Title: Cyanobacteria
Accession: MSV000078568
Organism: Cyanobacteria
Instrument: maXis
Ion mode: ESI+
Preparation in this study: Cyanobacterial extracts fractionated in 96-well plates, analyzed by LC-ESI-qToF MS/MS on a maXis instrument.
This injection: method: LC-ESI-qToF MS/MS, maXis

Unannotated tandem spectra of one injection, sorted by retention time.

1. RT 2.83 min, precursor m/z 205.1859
over 30%: m/z 178.1186
10 to 30%: m/z 104.0093; 109.1028; 117.0060; 134.0969; 136.9996; 143.9974; 145.9278; 147.1128; 154.0443; 159.0006; 162.9702; 163.9716; 177.0197; 179.0428; 179.1219; 180.9783; 189.0513
up to 10%: m/z 175.0661; 196.1256

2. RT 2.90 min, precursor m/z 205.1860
over 30%: m/z 178.1190
up to 10%: m/z 72.9751; 124.9628; 129.9518; 149.9768; 160.1140; 163.0352; 166.9601; 168.9880; 178.0722; 179.1215; 184.9697; 186.9641; 196.1305; 197.1412; 201.9390; 203.1113; 203.1652

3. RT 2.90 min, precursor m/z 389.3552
over 30%: m/z 205.1295
10 to 30%: m/z 206.1325
up to 10%: m/z 121.0983; 131.9991; 135.0548; 136.9705; 149.0231; 151.9375; 156.8849; 159.1159; 169.7986; 178.1211; 179.1240; 180.1226; 205.7800; 207.0922; 207.1388; 211.9974; 214.9803; 223.1376; 231.1714; 234.9380; 255.2090; 256.9475; 291.9196; 304.1201; 305.1411; 310.9751; 315.2265; 325.1312; 341.2343; 363.0109; 365.0344; 385.8362; 387.1741; 387.2524

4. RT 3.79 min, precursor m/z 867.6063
over 30%: m/z 453.1682
10 to 30%: m/z 437.2007; 454.1702; 455.1624
up to 10%: m/z 132.9863; 134.9994; 175.0319; 265.9852; 336.9733; 350.7538; 393.2392; 437.1727; 438.1962; 448.2563; 449.3016; 457.1722; 457.6957; 533.7734; 606.8228; 615.8702; 657.7159; 691.1465; 698.8576; 749.7933; 774.9605; 777.0336; 802.7404; 808.9876

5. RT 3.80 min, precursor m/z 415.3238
over 30%: m/z 119.0842
10 to 30%: m/z 120.0883; 135.0790; 413.2669
up to 10%: m/z 107.0796; 111.0400; 121.1005; 127.1499; 129.0484; 130.0631; 133.9840; 147.0670; 151.1341; 199.0765; 214.9162; 279.1007; 281.1364; 282.1373; 295.1173; 310.0233; 329.2524; 331.2086; 336.9585; 339.2268; 353.2847; 357.2113; 365.2056; 373.2769; 395.2183; 397.1867

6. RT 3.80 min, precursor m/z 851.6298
over 30%: m/z 437.1931; 438.1942
10 to 30%: m/z 439.2037
up to 10%: m/z 132.9931; 246.1427; 293.9802; 305.1969; 380.9779; 419.1295; 436.0558; 552.9888; 577.9081; 605.7397; 673.0310; 704.7241; 714.8173; 724.7197; 733.8329; 819.6791

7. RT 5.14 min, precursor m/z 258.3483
over 30%: m/z 100.9995; 101.9456; 119.9580; 129.9847; 175.9992; 181.0157; 199.1494; 212.9922; 219.9331; 225.1155; 234.9410; 240.0311; 240.2605; 243.1734; 256.1380; 256.2718

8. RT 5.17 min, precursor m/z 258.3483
over 30%: m/z 49.9669; 134.9576; 163.1445; 165.0843; 171.0038; 177.1573; 177.9633; 183.0721; 183.9238; 198.9304; 212.9632; 214.0971; 233.0873; 240.0681; 240.2702; 241.1360; 256.2931

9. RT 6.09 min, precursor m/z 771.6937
over 30%: m/z 107.9649; 132.9887; 135.0041; 161.1305; 226.9508; 264.9188; 282.9503; 288.9124; 292.2363; 339.1576; 346.9521; 411.2967; 430.9071; 430.9647; 441.2948; 447.2454; 490.9066; 507.2778; 522.8159; 523.1891; 531.2621; 536.8951; 563.6950; 609.8414; 621.7410; 647.7272; 674.7828; 695.9522; 718.0882; 718.6748; 719.5766; 727.3101; 727.7341; 750.2515; 767.5618; 768.5433

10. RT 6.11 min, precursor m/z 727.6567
over 30%: m/z 171.0927; 217.0454; 220.0989; 226.9454; 227.0938; 302.1842; 365.1840; 425.8007; 431.1674; 461.2406; 520.8209; 552.3723; 552.9430; 553.2986; 559.1411; 578.7753; 627.7593; 643.3042; 643.4960; 656.9465; 657.3495; 661.8158; 663.8290; 672.8774; 680.2422; 724.5229

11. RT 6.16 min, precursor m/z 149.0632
over 30%: m/z 121.0262; 135.1029
10 to 30%: m/z 88.9817; 100.9517; 105.9502; 110.0110; 120.0846; 121.0941; 123.9626; 126.9706; 129.1073; 129.9611; 130.0065; 132.0038; 134.0942; 135.1290; 135.9165; 139.1860

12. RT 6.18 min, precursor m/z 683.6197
over 30%: m/z 156.0714; 271.1672; 295.1898; 391.1907; 391.9073; 434.2056; 469.2321; 475.0082; 478.2793; 515.4856; 525.7756; 530.9096; 531.2122; 555.3039; 560.8082; 568.9564; 577.8664; 608.3885; 618.4319; 620.3979; 620.6953; 622.2925; 630.3275; 633.3256; 639.8373; 660.8848; 663.4653; 680.4801

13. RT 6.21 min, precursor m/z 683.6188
over 30%: m/z 134.9997; 188.0654; 265.9663; 270.9798; 315.1885; 318.1735; 326.8926; 331.1732; 375.2526; 391.9113; 404.1417; 405.2705; 407.2236; 419.2242; 436.2314; 444.7968; 461.8821; 468.0993; 475.2469; 477.1834; 533.3792; 547.2731; 551.9472; 552.3399; 569.8302; 572.8027; 595.3260; 597.3231; 618.2391; 630.3298; 637.9662; 657.7989; 663.4710; 678.4731; 679.4789; 680.4088

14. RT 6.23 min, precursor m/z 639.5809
over 30%: m/z 155.0042; 158.0162; 168.0584; 169.0788; 173.0739; 199.0936; 220.9172; 233.1059; 243.1180; 345.2462; 361.1562; 366.2373; 368.9038; 375.1865; 379.8762; 462.9597; 470.3313; 478.8925; 507.8247; 515.0018; 544.9102; 553.2970; 553.3450; 554.2863; 558.7784; 560.2563; 564.7916; 564.9240; 565.2929; 570.1002; 595.6942; 628.3273; 633.5002; 636.4520; 638.0470

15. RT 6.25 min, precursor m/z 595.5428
over 30%: m/z 127.0357; 157.0822; 161.0194; 173.0737; 177.1391; 199.1076; 226.9527; 287.1497; 296.8499; 301.1391; 312.8645; 313.1637; 314.1363; 347.1635; 356.9448; 371.1928; 376.1932; 411.8296; 434.2881; 451.2780; 458.9782; 461.6849; 469.2402; 509.2737; 510.2535; 517.8234; 520.3167; 525.8961; 536.8583; 545.1379; 549.8822; 553.2562; 561.3404; 590.0500; 593.3752; 593.8891

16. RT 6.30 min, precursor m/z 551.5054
over 30%: m/z 128.9558; 199.1003; 217.0656; 227.1234; 231.1081; 261.1752; 266.9402; 272.1473; 301.1505; 303.1323; 311.2122; 315.1950; 361.1863; 371.8906; 378.9612; 390.2383; 404.1929; 458.8372; 459.7797; 465.2513; 465.3172; 471.2420; 473.2527; 474.8079; 476.9739; 482.2990; 487.1749; 492.2783; 498.0920; 505.8668; 510.0059; 511.3054; 527.9877; 540.3490

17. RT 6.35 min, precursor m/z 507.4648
over 30%: m/z 127.0379; 133.0897; 144.0782; 155.0612; 177.1073; 199.1245; 201.0892; 209.1940; 277.2560; 278.0882; 288.9226; 301.1472; 342.8578; 345.2383; 349.1721; 367.8842; 372.9238; 391.2495; 403.0580; 411.2363; 417.8560; 421.2107; 424.2540; 427.4938; 432.2607; 441.0191; 443.2030; 443.2533; 449.7957; 477.7003; 480.8585; 486.2842; 489.2197; 490.8714; 492.2699; 505.2467

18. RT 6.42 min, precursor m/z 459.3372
over 30%: m/z 173.0817; 315.1800; 398.8786; 441.3152; 442.3379; 457.2778; 457.3133; 457.7602
10 to 30%: m/z 128.0290; 158.9557; 199.0965; 200.1085; 202.8935; 228.0934; 233.1491; 250.0577; 256.9736; 273.9462; 284.0729; 291.9135; 301.8418; 314.8811; 315.2201; 348.1914; 357.1593; 360.0947; 377.2014; 389.0605; 392.9005; 403.1900; 407.2394; 419.1792; 426.2565; 428.2513; 439.2405; 456.3308

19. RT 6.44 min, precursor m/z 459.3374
over 30%: m/z 91.0546; 121.0591; 156.0763; 175.0347; 177.1073; 178.9366; 201.1230; 226.9587; 231.0569; 232.1288; 246.1649; 253.0208; 274.8756; 289.0816; 291.2271; 315.1783; 343.9308; 377.1993; 392.1867; 395.2426; 419.1840; 424.2827; 428.9184; 441.3187; 442.3267; 443.3245; 457.2769; 459.3384
10 to 30%: m/z 149.1379; 410.8712; 420.1730

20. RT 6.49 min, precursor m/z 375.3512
over 30%: m/z 57.9848; 112.0703; 152.9527; 199.8724; 208.9440; 219.9811; 240.9701; 284.0733; 288.9129; 296.8367; 309.2085; 315.1873; 317.2409; 332.2280; 340.9085; 344.8176; 345.2352; 360.2262; 371.2318; 372.3521; 373.0820; 373.1647; 373.2786; 373.6972

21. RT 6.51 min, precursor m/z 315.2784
over 30%: m/z 111.0383; 176.9857; 189.0786; 190.9909; 194.0804; 214.9108; 264.1326; 272.2922; 279.2343; 281.2428; 301.9248; 313.0900; 313.1639; 313.2195

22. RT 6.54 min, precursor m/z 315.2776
over 30%: m/z 129.9589; 135.1221; 185.0188; 195.8390; 224.9101; 234.9568; 235.1734; 244.9614; 260.2213; 267.1714; 272.0755; 274.1570; 313.1815; 313.2094

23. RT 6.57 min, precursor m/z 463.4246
over 30%: m/z 126.0667; 151.0760; 162.0668; 190.9142; 191.1040; 192.8878; 203.1717; 204.1542; 213.1441; 219.0054; 229.1076; 247.1685; 258.9843; 261.0827; 285.1173; 307.6814; 315.2312; 357.7882; 386.8624; 395.9597; 398.8911; 409.3066; 418.8458; 447.2723; 454.2554; 460.2249; 461.2773; 461.3439

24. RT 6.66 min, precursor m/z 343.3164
over 30%: m/z 160.1319; 183.1156; 270.3158; 271.1703; 283.2078; 284.2088; 286.3108; 289.1662; 294.9845; 323.1938; 341.1872; 341.2157

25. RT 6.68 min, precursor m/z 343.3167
over 30%: m/z 133.1036; 163.0814; 186.9184; 262.2218; 283.2037; 340.6952; 341.2063
10 to 30%: m/z 135.1107; 177.1234; 190.1258; 195.1436; 258.8463; 284.2089; 341.2574

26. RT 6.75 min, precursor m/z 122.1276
over 30%: m/z 80.9361; 106.0643; 107.0713
10 to 30%: m/z 114.9790; 120.0761

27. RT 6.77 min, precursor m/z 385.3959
over 30%: m/z 97.0948; 107.0881; 133.1013; 171.1189; 179.8349; 201.0330; 245.9935; 250.8451; 258.1619; 282.9073; 285.2481; 309.1943; 313.2029; 318.9193; 324.3221; 338.8833; 340.0271; 343.2341; 359.1403; 360.2536; 383.1471; 383.1919; 383.3025

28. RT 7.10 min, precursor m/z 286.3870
over 30%: m/z 284.3319
10 to 30%: m/z 133.9798; 146.1158; 163.0460; 172.9877; 201.0274; 205.8635; 219.0849; 248.1172; 250.1178; 268.3126; 269.2997; 277.7702; 284.0129; 284.2846

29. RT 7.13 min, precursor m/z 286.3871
over 30%: m/z 220.9344; 265.2594; 284.3300
10 to 30%: m/z 110.1031; 113.1344; 123.0796; 127.1436; 161.0575; 176.9699; 195.1215; 211.1472; 218.1169; 223.1234; 225.1193; 226.9890; 227.0250; 240.9144; 248.0952; 253.9177; 265.8983; 268.2978; 284.0967

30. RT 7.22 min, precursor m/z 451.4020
over 30%: m/z 154.0523; 177.1633; 193.0343; 203.1065; 212.8857; 215.1299; 253.1195; 283.9695; 409.2423; 413.2603; 432.2307; 448.7675; 449.2619
10 to 30%: m/z 131.0662; 135.1154; 160.1196; 186.0654; 198.1070; 200.0723; 201.0909; 203.1802; 225.0896; 239.1473; 259.1476; 271.1217; 272.1679; 281.9044; 298.1101; 299.2415; 350.8965; 371.1630; 433.2661; 447.9323; 448.2663

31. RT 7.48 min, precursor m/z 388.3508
over 30%: m/z 121.1208; 133.0901; 146.0679; 149.0238; 149.0943; 154.0450; 157.0852; 161.1310; 167.0339; 177.1106; 179.0969; 185.0572; 219.0985; 220.1019; 225.1137; 259.1364; 260.1258; 282.3124; 311.2486; 315.9279; 317.8406; 318.9306; 323.8389; 327.2243; 329.1682; 330.1861; 350.3380; 351.1504; 363.8738; 364.7360; 367.2255; 385.2365; 385.2773; 386.1786; 386.2355

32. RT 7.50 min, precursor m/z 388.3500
over 30%: m/z 90.1155; 133.0832; 134.0952; 138.9401; 148.1087; 149.0238; 149.1113; 167.0339; 167.1033; 176.1083; 194.1160; 196.1376; 205.1222; 212.1201; 214.1273; 220.9386; 239.8196; 254.9083; 260.1321; 267.2859; 269.2446; 302.1815; 321.8975; 323.2161; 332.3445; 353.2190; 359.2994; 386.1547
10 to 30%: m/z 266.0317; 276.1243; 386.2327

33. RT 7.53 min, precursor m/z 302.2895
over 30%: m/z 113.9638; 172.1204; 175.9449; 177.1346; 190.0848; 216.8997; 217.8737; 223.1627; 229.9552; 257.2330; 259.2827; 261.9038; 263.9587; 283.1834; 292.0337; 295.2250; 300.1963; 300.7689; 302.2857

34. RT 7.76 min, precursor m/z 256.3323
over 30%: m/z 116.1106; 121.0988; 125.1013; 175.1511; 180.9469; 189.0849; 194.9939; 195.1384; 195.9481; 203.1775; 205.9094; 211.0260; 219.2104; 225.1211; 233.9337; 234.1208; 241.0537; 243.9540

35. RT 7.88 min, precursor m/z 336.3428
over 30%: m/z 224.1295
10 to 30%: m/z 139.0151; 225.1284; 321.3014
up to 10%: m/z 107.0512; 116.9849; 129.9887; 150.0871; 164.1048; 169.1259; 178.1208; 180.0620; 181.0486; 182.1184; 195.0905; 224.1890; 300.9823; 305.3754

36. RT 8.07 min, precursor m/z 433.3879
over 30%: m/z 133.0830; 165.0900; 184.8918; 185.1165; 226.9520; 246.2402; 263.1862; 300.9923; 312.6960; 319.9080; 323.1941; 328.9645; 333.2369; 345.1427; 374.8557; 392.3567; 416.2658; 428.8943; 430.3377; 431.2598

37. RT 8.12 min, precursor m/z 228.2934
over 30%: m/z 83.9949; 117.9376; 120.0583; 125.1275; 128.9526; 128.9874; 131.0020; 137.9632; 140.0887; 145.9271; 158.9599; 163.9363; 168.1795; 170.0762; 186.9564; 190.9301; 194.1355; 197.0099; 204.9630; 208.8571; 210.2339; 211.0829; 214.1293; 219.0872

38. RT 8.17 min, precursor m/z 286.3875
over 30%: m/z 83.9441; 112.1208; 141.9559; 199.0968; 200.9315; 228.2379; 235.1280; 237.9157; 243.2302; 245.0583; 249.1809; 267.2726; 268.3080; 269.0647; 284.2971; 284.3349

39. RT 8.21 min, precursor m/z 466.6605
over 30%: m/z 134.0672; 150.0455; 158.9583; 177.0519; 177.0916; 191.9299; 213.0684; 227.2678; 242.2813; 246.1121; 278.1714; 283.9423; 292.9583; 309.2152; 311.1742; 311.2444; 313.1855; 325.1537; 330.9294; 363.2129; 364.2045; 365.2065; 377.2441; 395.2549; 411.2811; 432.2798; 434.2844; 447.2802; 448.2887; 459.3113; 463.2931; 463.7776; 464.3017

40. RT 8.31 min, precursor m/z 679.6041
over 30%: m/z 158.9631; 163.1421; 174.9320; 226.9556; 255.0599; 265.7939; 282.2812; 286.0648; 288.1653; 359.2377; 409.2814; 439.1905; 523.3664; 546.3276; 646.5526; 651.4443; 677.4750
